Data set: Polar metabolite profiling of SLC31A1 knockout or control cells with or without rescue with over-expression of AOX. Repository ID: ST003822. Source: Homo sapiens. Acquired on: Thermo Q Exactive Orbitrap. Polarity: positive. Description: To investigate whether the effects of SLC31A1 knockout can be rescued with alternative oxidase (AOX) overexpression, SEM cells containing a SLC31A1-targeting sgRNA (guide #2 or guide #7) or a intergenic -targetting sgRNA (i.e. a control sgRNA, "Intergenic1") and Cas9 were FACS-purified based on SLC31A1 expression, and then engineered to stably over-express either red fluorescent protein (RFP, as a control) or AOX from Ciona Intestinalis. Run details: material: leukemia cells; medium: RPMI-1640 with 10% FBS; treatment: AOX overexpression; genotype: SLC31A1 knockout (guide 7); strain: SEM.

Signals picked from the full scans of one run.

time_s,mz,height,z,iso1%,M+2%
1110,700.682,6.9e4,-,-,-
1110,346.850,6.7e4,-,-,-
1110,762.681,6.1e4,-,-,-
1110,780.718,5.7e4,-,-,-
1110,632.676,5.3e4,-,-,-
1110,536.759,4.8e4,-,-,-
1110,96.044,4.7e4,-,-,-
1110,552.734,4.3e4,-,-,-
1110,346.837,4.2e4,-,-,-
1110,262.856,3.8e4,-,-,-
1110,490.822,3.8e4,-,-,-
1110,694.674,3.8e4,-,-,-
1110,217.106,3.6e4,-,-,-
1110,296.131,3.5e4,-,-,-
1110,620.763,2.9e4,-,-,-
1110,160.849,2.9e4,-,-,-
1110,110.060,2.6e4,-,-,-
1111,328.865,3.2e5,-,-,-
1111,366.820,2.7e5,-,-,-
1111,96.928,2.2e5,-,-,-
1111,404.776,2.0e5,-,-,-
1111,512.804,1.7e5,-,-,-
1111,574.803,1.6e5,-,-,-
1111,450.803,1.6e5,-,-,-
1111,284.876,1.5e5,-,-,-
1111,596.786,1.4e5,-,-,-
1111,390.801,1.4e5,-,-,-
1111,156.945,7.8e4,-,-,-
1111,213.160,7.2e4,-,-,-
1111,528.779,7.0e4,-,-,-
1111,239.149,5.8e4,-,-,-
1111,948.677,5.8e4,-,-,-
1111,520.811,4.7e4,-,-,-
1111,576.801,4.2e4,-,-,-
1111,474.783,4.1e4,-,-,-
1111,360.813,3.5e4,-,-,-
1111,144.939,3.2e4,-,-,-
1111,137.071,2.9e4,-,-,-
1113,510.741,1.8e5,-,-,-
1113,260.858,1.5e5,-,-,-
1113,160.909,1.2e5,-,-,-
1113,534.786,1.2e5,-,-,-
1113,218.866,1.1e5,-,-,-
1113,640.747,9.9e4,-,-,-
1113,382.795,8.5e4,-,-,-
1113,634.739,8.2e4,-,-,-
1113,612.756,8.0e4,-,-,-
1113,590.777,6.9e4,-,-,-
1113,886.683,5.1e4,-,-,-
1113,460.743,5.0e4,-,-,-
1113,166.098,4.7e4,-,-,-
1113,734.694,4.5e4,-,-,-
1113,572.740,4.3e4,-,-,-
1113,656.695,4.1e4,-,-,-
1113,602.730,3.2e4,-,-,-
1113,828.631,3.0e4,-,-,-
1115,298.813,2.9e5,-,-,-
1115,324.829,2.4e5,-,-,-
1115,344.839,1.4e5,-,-,-
1115,534.761,1.4e5,-,-,-
1115,718.720,9.6e4,-,-,-
1115,430.793,9.4e4,-,-,-
1115,300.811,8.4e4,-,-,-
1115,764.743,8.0e4,-,-,-
1115,171.138,6.9e4,-,-,-
1115,340.803,6.1e4,-,-,-
1115,178.123,5.9e4,-,-,-
1115,550.761,5.8e4,-,-,-
1115,970.662,5.5e4,-,-,-
1115,594.723,5.5e4,-,-,-
1115,512.740,5.4e4,-,-,-
1115,184.074,3.7e4,-,-,-
1115,452.801,3.6e4,-,-,-
1115,175.090,3.5e4,-,-,-
1115,452.321,3.5e4,-,-,-
1115,566.706,3.0e4,-,-,-
1115,212.912,2.9e4,-,-,-
1115,698.735,2.6e4,-,-,-
1116,338.805,2.3e5,-,-,-
1116,616.701,9.3e4,-,-,-
1116,496.766,9.1e4,-,-,-
1116,802.701,7.8e4,-,-,-
1116,466.777,7.3e4,-,-,-
1116,696.736,7.3e4,-,-,-
1116,488.760,6.6e4,-,-,-
1116,526.716,5.8e4,-,-,-
1116,444.794,5.5e4,-,-,-
1116,406.774,5.3e4,-,-,-
1116,160.911,4.9e4,-,-,-
1116,180.872,4.4e4,-,-,-
1116,420.751,4.3e4,-,-,-
1116,628.730,4.2e4,-,-,-
1116,818.674,4.1e4,-,-,-
1116,824.684,3.9e4,-,-,-
1116,902.655,3.5e4,-,-,-
1116,778.655,3.5e4,-,-,-
1116,738.640,3.4e4,-,-,-
1116,354.779,3.3e4,-,-,-
1116,610.693,3.0e4,-,-,-
1116,504.734,2.8e4,-,-,-
1116,672.697,2.7e4,-,-,-
1116,165.113,2.7e4,-,-,-
1116,868.646,2.7e4,-,-,-
1118,430.819,4.5e4,-,-,-
1118,514.803,4.4e4,-,-,-
1118,650.712,4.1e4,-,-,-
1118,294.227,3.0e4,-,-,-
1118,704.745,2.9e4,-,-,-
1118,208.061,2.8e4,-,-,-
1118,205.086,2.5e4,-,-,-
1119,656.722,6.1e4,-,-,-
1119,135.102,5.2e4,-,-,-
1119,149.117,2.9e4,-,-,-
1119,618.700,2.6e4,-,-,-
1121,120.066,4.0e4,-,-,-
1121,269.100,2.7e4,-,-,-
1122,123.055,1.8e5,-,-,-
1122,309.227,3.3e4,-,-,-
1122,158.081,2.8e4,-,-,-
1122,783.722,2.6e4,-,-,-
1122,792.735,2.6e4,-,-,-
1122,828.718,2.6e4,-,-,-
1124,144.882,5.8e4,-,-,-
1125,144.975,4.9e4,-,-,-
1125,170.118,3.5e4,-,-,-
1125,199.170,2.6e4,-,-,-
1125,725.758,2.5e4,-,-,-
1125,113.071,2.5e4,-,-,-
1127,279.159,8.3e4,-,-,-
1127,230.140,2.6e4,-,-,-
1127,276.914,2.5e4,-,-,-
1128,141.066,2.7e4,-,-,-
1130,328.881,2.6e4,-,-,-
1131,341.884,2.5e4,-,-,-
1133,151.097,5.4e4,-,-,-
1133,128.993,3.8e4,-,-,-
1133,709.785,3.0e4,-,-,-
1134,190.050,6.1e4,-,-,-
1134,816.782,4.4e4,-,-,-
1134,206.943,3.8e4,-,-,-
1134,136.076,3.0e4,-,-,-
1134,778.738,2.4e4,-,-,-
1136,88.076,3.5e5,1,5,-
1136,776.760,2.9e4,-,-,-
1138,424.864,1.4e5,-,-,-
1138,782.771,2.9e4,-,-,-
1138,835.760,2.6e4,-,-,-
1139,74.096,3.8e5,-,-,-
1139,692.779,7.7e4,-,-,-
1139,754.777,5.0e4,-,-,-
1139,838.759,4.8e4,-,-,-
1139,698.788,3.9e4,-,-,-
1139,144.138,3.2e4,-,-,-
1139,354.894,2.7e4,-,-,-
1139,984.745,2.7e4,-,-,-
1139,842.705,2.6e4,-,-,-
1139,793.766,2.5e4,-,-,-
1139,751.772,2.5e4,-,-,-
1141,446.845,2.8e5,1,6,-
1141,508.846,6.7e4,-,-,-
1141,674.742,6.2e4,-,-,-
1141,900.765,4.1e4,-,-,-
1141,798.745,3.7e4,-,-,-
1142,552.812,1.1e5,-,-,-
1142,486.864,8.1e4,-,-,-
1142,157.134,5.3e4,-,-,-
1142,632.844,5.2e4,-,-,-
1142,636.790,4.8e4,-,-,-
1142,658.772,4.8e4,-,-,-
1142,614.806,4.4e4,-,-,-
1142,160.016,3.2e4,-,-,-
1144,570.845,8.4e4,-,-,-
1144,654.827,6.4e4,-,-,-
1144,592.828,5.1e4,-,-,-
1144,592.802,4.2e4,-,-,-
1144,159.113,3.3e4,-,-,-
1144,720.773,3.0e4,-,-,-
1144,906.770,2.4e4,-,-,-
1145,152.047,1.8e5,-,-,-
1145,128.950,5.1e4,-,-,-
1145,922.747,3.8e4,-,-,-
1145,804.755,3.2e4,-,-,-
1145,800.806,2.5e4,-,-,-
1147,486.838,1.5e5,-,-,-
1147,530.829,5.4e4,-,-,-
1147,676.805,4.5e4,-,-,-
1147,378.879,3.1e4,-,-,-
1147,394.852,2.6e4,-,-,-
1147,420.866,2.4e4,-,-,-
1149,716.825,3.8e4,-,-,-
1149,250.988,2.7e4,-,-,-
1150,167.082,1.5e5,-,-,-
1150,193.144,3.0e4,-,-,-
1150,312.907,2.7e4,-,-,-
1153,217.107,2.7e4,-,-,-
1158,194.118,9.7e4,-,-,-
1158,184.181,3.6e4,-,-,-
1158,142.123,2.9e4,-,-,-
1159,155.045,3.0e4,-,-,-
1163,144.982,1.3e5,-,-,-
